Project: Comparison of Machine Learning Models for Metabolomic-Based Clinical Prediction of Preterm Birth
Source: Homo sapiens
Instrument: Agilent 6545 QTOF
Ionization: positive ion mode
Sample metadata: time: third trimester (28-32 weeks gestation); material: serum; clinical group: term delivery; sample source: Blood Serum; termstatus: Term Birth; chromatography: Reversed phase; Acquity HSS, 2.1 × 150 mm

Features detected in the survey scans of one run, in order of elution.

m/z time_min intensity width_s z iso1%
592.345 4.77 1.5e3 5 1 37
657.840 4.77 1.1e3 5 2 49
733.424 4.77 8.5e2 20 - -
416.750 4.77 8.2e2 11 2 51
587.836 4.77 5.6e2 10 - -
406.261 4.77 1.1e3 8 - -
424.732 4.77 7.9e2 8 - -
917.528 4.77 6.9e2 17 1 62
642.870 4.77 6.6e2 10 - -
576.351 4.77 6.1e2 13 - -
323.094 4.77 5.5e2 4 - -
253.141 4.78 3.0e3 7 - -
218.115 4.78 1.4e3 3 - -
329.156 4.78 9.3e2 5 - -
782.944 4.78 8.2e2 12 - -
737.440 4.78 7.5e2 17 - -
790.458 4.78 5.9e2 19 - -
839.481 4.78 1.3e3 12 2 88
886.512 4.78 1.1e3 14 - -
830.978 4.78 1.1e3 11 1 38
256.123 4.78 5.9e2 5 - -
209.115 4.79 4.2e3 4 1 10
239.089 4.79 3.8e3 3 1 9
121.088 4.79 2.2e3 3 - -
179.068 4.79 2.1e3 17 - -
405.759 4.79 1.6e3 11 - -
391.193 4.79 1.3e3 6 - -
126.593 4.79 1.2e3 3 - -
495.276 4.79 6.2e2 4 - -
539.667 4.79 5.4e2 8 - -
122.096 4.79 5.7e2 6 - -
261.069 4.79 5.6e2 3 - -
432.245 4.79 5.3e2 18 - -
414.235 4.80 1.2e3 20 - -
234.149 4.80 8.8e2 4 - -
211.144 4.80 1.7e3 3 - -
886.011 4.80 9.5e2 11 - -
838.978 4.80 6.1e2 11 - -
808.489 4.80 5.7e2 15 2 87
685.102 4.81 1.1e3 4 2 45
161.058 4.82 3.0e3 3 1 11
197.079 4.82 2.1e3 3 - -
895.014 4.82 1.1e3 11 2 98
260.140 4.82 9.5e2 3 - -
894.014 4.82 7.3e2 13 - -
638.383 4.82 7.1e2 22 - -
684.853 4.82 7.0e2 4 2 124
221.078 4.82 5.6e2 7 - -
698.905 4.82 5.6e2 11 2 79
165.089 4.82 2.5e3 3 - -
122.059 4.82 1.2e3 4 - -
219.100 4.82 6.7e2 7 - -
242.211 4.82 5.6e2 4 - -
249.109 4.83 2.8e3 4 1 14
272.185 4.83 2.6e3 3 1 15
580.346 4.83 1.7e3 8 1 36
197.116 4.83 8.9e2 6 - -
429.268 4.83 8.0e2 3 - -
896.017 4.83 7.4e2 11 - -
887.014 4.83 6.9e2 13 2 69
181.084 4.83 2.0e3 7 - -
191.068 4.83 1.6e3 4 - -
838.480 4.83 8.0e2 15 - -
151.075 4.83 5.5e2 4 - -
90.008 4.83 5.4e2 13 - -
613.340 4.84 3.0e3 3 1 27
318.164 4.84 1.7e3 3 2 25
941.544 4.84 1.1e3 14 - -
698.407 4.84 8.6e2 14 - -
461.794 4.84 8.3e2 13 - -
692.414 4.84 6.2e2 21 - -
233.114 4.84 5.3e2 5 - -
576.690 4.84 5.2e2 10 - -
455.262 4.84 9.3e2 3 1 32
894.513 4.84 7.3e2 13 - -
753.939 4.84 5.8e2 11 2 116
957.574 4.85 3.5e3 16 1 52
297.181 4.85 3.4e3 3 1 13
516.827 4.85 1.2e3 14 1 28
472.284 4.85 1.1e3 13 2 54
837.484 4.85 6.9e2 14 2 73
973.064 4.85 5.3e2 13 - -
788.466 4.85 2.4e3 15 1 51
538.809 4.85 1.5e3 16 - -
483.275 4.85 1.2e3 14 1 24
950.549 4.85 1.1e3 12 2 83
157.086 4.85 1.1e3 4 - -
942.045 4.85 9.1e2 10 1 43
172.133 4.85 7.4e2 6 - -
480.266 4.86 5.7e2 17 - -
180.046 4.86 5.4e2 3 - -
225.110 4.86 3.9e3 6 1 10
207.099 4.86 3.5e3 3 - -
997.580 4.86 9.8e2 12 - -
247.055 4.86 9.1e2 6 - -
949.548 4.86 7.5e2 16 2 77
98.976 4.86 5.3e2 2 - -
461.293 4.87 1.6e3 12 1 19
317.156 4.87 1.3e3 9 - -
900.531 4.87 9.3e2 18 - -
